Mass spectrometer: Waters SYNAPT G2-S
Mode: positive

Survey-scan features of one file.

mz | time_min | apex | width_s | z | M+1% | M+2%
281.102 | 3.95 | 9.3e2 | 28 | - | - | -
209.154 | 4.03 | 2.6e3 | 28 | - | - | -
367.135 | 4.03 | 1.8e3 | 25 | - | - | -
335.147 | 4.03 | 6.6e2 | 37 | - | - | -
465.134 | 4.03 | 5.6e2 | 48 | - | - | -
171.100 | 4.03 | 5.3e2 | 37 | - | - | -
177.091 | 4.09 | 2.0e3 | 25 | - | - | -
129.069 | 4.09 | 1.9e3 | 21 | - | - | -
153.091 | 4.09 | 1.0e3 | 20 | - | - | -
399.161 | 4.17 | 1.8e3 | 28 | - | - | -
523.251 | 4.17 | 1.7e3 | 32 | - | - | -
327.167 | 4.17 | 1.5e3 | 28 | - | - | -
209.940 | 4.17 | 4.9e2 | 57 | - | - | -
431.129 | 4.22 | 2.5e3 | 17 | - | - | -
182.057 | 4.22 | 2.5e3 | 17 | - | - | -
377.122 | 4.22 | 2.4e3 | 17 | - | - | -
135.080 | 4.22 | 1.9e3 | 37 | - | - | -
226.050 | 4.22 | 1.9e3 | 17 | - | - | -
359.112 | 4.22 | 1.9e3 | 13 | - | - | -
153.055 | 4.22 | 1.7e3 | 57 | - | - | -
331.116 | 4.22 | 1.7e3 | 17 | - | - | -
287.093 | 4.22 | 1.2e3 | 20 | - | - | -
473.197 | 4.22 | 1.2e3 | 37 | - | - | -
279.119 | 4.22 | 8.2e2 | 37 | - | - | -
126.091 | 4.22 | 4.0e2 | 20 | - | - | -
361.125 | 4.22 | 3.5e2 | 25 | - | - | -
398.144 | 4.30 | 1.7e3 | 32 | - | - | -
268.096 | 4.30 | 6.8e2 | 53 | - | - | -
122.027 | 4.36 | 2.7e3 | 28 | - | - | -
167.107 | 4.36 | 2.4e3 | 20 | - | - | -
185.116 | 4.36 | 2.0e3 | 12 | - | - | -
215.127 | 4.36 | 1.9e3 | 37 | - | - | -
373.147 | 4.36 | 7.3e2 | 20 | - | - | -
271.093 | 4.36 | 5.4e2 | 24 | - | - | -
413.140 | 4.42 | 2.6e3 | 28 | - | - | -
103.054 | 4.42 | 1.8e3 | 24 | - | - | -
237.110 | 4.42 | 1.8e3 | 20 | - | - | -
141.070 | 4.42 | 1.5e3 | 32 | - | - | -
185.132 | 4.42 | 8.1e2 | 45 | - | - | -
229.155 | 4.42 | 7.6e2 | 40 | - | - | -
297.167 | 4.42 | 7.6e2 | 40 | - | - | -
124.008 | 4.42 | 6.2e2 | 20 | - | - | -
116.975 | 4.42 | 4.0e2 | 60 | - | - | -
133.101 | 4.50 | 3.0e3 | 17 | - | - | -
131.086 | 4.50 | 2.9e3 | 17 | - | - | -
183.116 | 4.50 | 2.8e3 | 20 | - | - | -
128.062 | 4.50 | 2.7e3 | 17 | - | - | -
132.081 | 4.50 | 2.6e3 | 20 | - | - | -
169.058 | 4.50 | 2.6e3 | 32 | - | - | -
187.111 | 4.50 | 2.5e3 | 28 | - | - | -
159.029 | 4.50 | 2.1e3 | 41 | - | - | -
173.096 | 4.50 | 2.1e3 | 17 | - | - | -
175.112 | 4.50 | 2.0e3 | 17 | - | - | -
407.105 | 4.50 | 2.0e3 | 25 | - | - | -
157.101 | 4.50 | 2.0e3 | 17 | - | - | -
189.127 | 4.50 | 2.0e3 | 17 | - | - | -
145.065 | 4.50 | 1.8e3 | 17 | - | - | -
202.067 | 4.50 | 1.8e3 | 21 | - | - | -
181.122 | 4.50 | 1.8e3 | 35 | - | - | -
351.140 | 4.50 | 1.7e3 | 37 | - | - | -
217.087 | 4.50 | 1.6e3 | 20 | - | - | -
203.143 | 4.50 | 1.6e3 | 25 | - | - | -
171.116 | 4.50 | 1.5e3 | 20 | - | - | -
169.101 | 4.50 | 1.4e3 | 32 | - | - | -
263.126 | 4.50 | 1.3e3 | 17 | - | - | -
155.085 | 4.50 | 1.3e3 | 20 | - | - | -
237.148 | 4.50 | 1.3e3 | 40 | - | - | -
217.122 | 4.50 | 1.2e3 | 40 | - | - | -
207.138 | 4.50 | 1.2e3 | 32 | - | - | -
179.106 | 4.50 | 1.2e3 | 17 | - | - | -
201.091 | 4.50 | 1.0e3 | 25 | - | - | -
281.138 | 4.50 | 1.0e3 | 40 | - | - | -
167.086 | 4.50 | 8.5e2 | 28 | - | - | -
165.070 | 4.50 | 5.9e2 | 41 | - | - | -
167.072 | 4.50 | 5.6e2 | 33 | - | - | -
223.072 | 4.56 | 2.3e3 | 28 | - | - | -
431.174 | 4.56 | 1.5e3 | 28 | - | - | -
451.154 | 4.56 | 1.5e3 | 20 | - | - | -
137.060 | 4.56 | 1.1e3 | 12 | - | - | -
414.269 | 4.56 | 7.5e2 | 113 | - | - | -
299.200 | 4.64 | 2.7e3 | 32 | - | - | -
253.194 | 4.64 | 2.0e3 | 21 | - | - | -
233.153 | 4.64 | 1.5e3 | 21 | - | - | -
265.105 | 4.64 | 5.8e2 | 53 | - | - | -
233.081 | 4.64 | 5.6e2 | 32 | - | - | -
387.161 | 4.70 | 1.8e3 | 16 | - | - | -
381.113 | 4.70 | 1.3e3 | 28 | - | - | -
306.133 | 4.70 | 1.1e3 | 20 | - | - | -
407.128 | 4.70 | 9.3e2 | 35 | - | - | -
447.165 | 4.70 | 5.1e2 | 25 | - | - | -
457.109 | 4.78 | 2.9e3 | 28 | - | - | -
205.122 | 4.78 | 2.9e3 | 15 | - | - | -
163.112 | 4.78 | 2.8e3 | 15 | - | - | -
201.127 | 4.78 | 2.5e3 | 23 | - | - | -
407.105 | 4.78 | 2.3e3 | 23 | - | - | -
143.086 | 4.78 | 2.2e3 | 15 | - | - | -
273.109 | 4.78 | 2.2e3 | 23 | - | - | -
457.202 | 4.78 | 2.2e3 | 20 | - | - | -
284.069 | 4.78 | 1.7e3 | 32 | - | - | -
232.997 | 4.78 | 1.2e3 | 43 | - | - | -
